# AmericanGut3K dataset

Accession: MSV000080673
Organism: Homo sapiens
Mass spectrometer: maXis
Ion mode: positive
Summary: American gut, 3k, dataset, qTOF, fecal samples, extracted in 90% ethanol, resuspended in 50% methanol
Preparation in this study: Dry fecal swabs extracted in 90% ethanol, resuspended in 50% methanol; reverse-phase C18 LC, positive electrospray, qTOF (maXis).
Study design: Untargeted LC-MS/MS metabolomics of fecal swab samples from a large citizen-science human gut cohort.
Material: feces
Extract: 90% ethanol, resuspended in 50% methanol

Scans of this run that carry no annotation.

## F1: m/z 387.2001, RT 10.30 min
S (> 30 %): 387.2014
M (5–30 %): 341.1902	385.2184	385.2554
W (≤ 5 %): 91.0563	133.0858	281.7210	283.1448	285.8861	341.1100	342.1956	343.1566	384.9344

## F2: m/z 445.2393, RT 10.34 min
S (> 30 %): 445.2403
M (5–30 %): 338.3453	341.1884	399.2281	400.1660	443.3325
W (≤ 5 %): 138.0576	218.0361	231.0714	252.9667	296.1897	353.1837	366.8181	371.2237	378.3370	433.4204	443.0205

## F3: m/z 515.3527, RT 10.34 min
S (> 30 %): 515.3549
M (5–30 %): 283.2612	406.7455	469.3125	474.9632	513.3299
W (≤ 5 %): 159.1280	212.0947	235.2427	260.1268	471.8191	512.3668	512.4875	513.4061	513.5003

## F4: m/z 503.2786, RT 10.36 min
S (> 30 %): 503.2859
M (5–30 %): 353.0475	367.2064	399.2353	437.1870	438.4724	457.2767	458.2863	467.0798	501.2564	501.3380	501.3708
W (≤ 5 %): 140.0649	153.0549	181.0290	183.0623	221.1306	357.2493	410.2694	414.7774	425.2739	438.2301	464.8629	501.2928

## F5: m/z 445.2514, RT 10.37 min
S (> 30 %): 443.3018
M (5–30 %): 152.1002	161.0422	174.9576	207.8726	227.0375	229.0632	259.2448	297.0020	312.0345	343.1991	353.6678	357.1809	377.0175	377.2109	390.7109	399.2313	400.2338	442.2878	442.4412	443.0172

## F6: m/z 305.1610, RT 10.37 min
S (> 30 %): 305.1572
M (5–30 %): 101.0581	190.1776	303.1377

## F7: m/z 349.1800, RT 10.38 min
S (> 30 %): 149.0584	310.3067	330.2380	347.1674

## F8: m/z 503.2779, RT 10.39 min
S (> 30 %): 503.2818
M (5–30 %): 117.0683	181.0710	227.9676	457.2728	458.2781	485.3414	501.3334	501.3674
W (≤ 5 %): 145.1433	188.0285	231.0078	411.2776	438.0824	443.2724	445.2300	445.3984	449.1987	473.1930	501.2888

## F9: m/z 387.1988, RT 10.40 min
S (> 30 %): 387.1968
M (5–30 %): 341.1861	385.2545
W (≤ 5 %): 80.9464	176.1339	245.2335	265.2701	285.0503	319.0039	328.1467	372.2139	385.2949	385.3452

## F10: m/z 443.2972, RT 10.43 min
S (> 30 %): 217.0464	233.1717	260.9904	399.2388	404.9785	443.2969
M (5–30 %): 87.0458	90.9749	204.9838	260.8978	400.2386	400.9778	405.2975	441.1897	441.2736	441.3589

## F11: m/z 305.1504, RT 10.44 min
S (> 30 %): 305.1547
M (5–30 %): 113.0619	141.0284	204.0726	207.1090	303.1047	303.1457	303.3115

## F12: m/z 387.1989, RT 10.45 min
S (> 30 %): 387.2006
M (5–30 %): 341.1896	385.2497	385.2910
W (≤ 5 %): 214.9680	220.8961	243.0036	251.2041	321.1456	339.1064	343.2055	344.3874	385.1325

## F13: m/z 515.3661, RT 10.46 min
S (> 30 %): 148.9778	190.1063	196.0724	217.1031	256.2621	258.9558	294.0010	330.8374	367.2429	382.7875	395.1792	400.9617	431.2063	448.9753	449.2802	456.9665	460.8214	469.3103	470.3128	489.7959	512.5103	513.2068	513.3318

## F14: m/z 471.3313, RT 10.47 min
S (> 30 %): 471.3297
M (5–30 %): 469.3271
W (≤ 5 %): 226.9568	295.1480	343.2146	401.0140	404.9947	427.3070	468.3462	468.5601	468.9689	469.4706

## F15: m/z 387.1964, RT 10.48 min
S (> 30 %): 385.2566	387.2004
M (5–30 %): 82.9467	310.1543	341.1968	342.2032	372.1666	372.2238
W (≤ 5 %): 191.1414	241.0783	271.1128	277.2122	317.9215

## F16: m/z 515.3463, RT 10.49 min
S (> 30 %): 87.0443	162.0402	208.9104	214.0041	221.0540	230.1922	260.2440	295.0151	347.0362	349.1869	368.1298	381.1920	469.3136	470.0031	478.4427	479.3002	512.3619	512.4016	512.5156	513.1165	513.1702	513.4182	513.5087	513.7357

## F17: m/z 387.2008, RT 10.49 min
S (> 30 %): 387.2011
M (5–30 %): 218.9781	219.1169	301.1208	341.1941	346.9817	385.2584	385.2932
W (≤ 5 %): 205.0589	219.0207	311.0510	370.1884	385.1961

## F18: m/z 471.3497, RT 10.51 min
S (> 30 %): 103.0378	119.0844	122.9861	158.9574	190.9001	215.0562	241.9679	304.9797	404.9818	425.2889	427.2581	468.3558	468.4289	468.8254	469.2297	469.3128

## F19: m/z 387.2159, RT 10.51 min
S (> 30 %): 341.1939	385.2563
M (5–30 %): 80.9481	134.9683	240.2588	273.0128	299.1482	362.0996	371.2430	385.2133
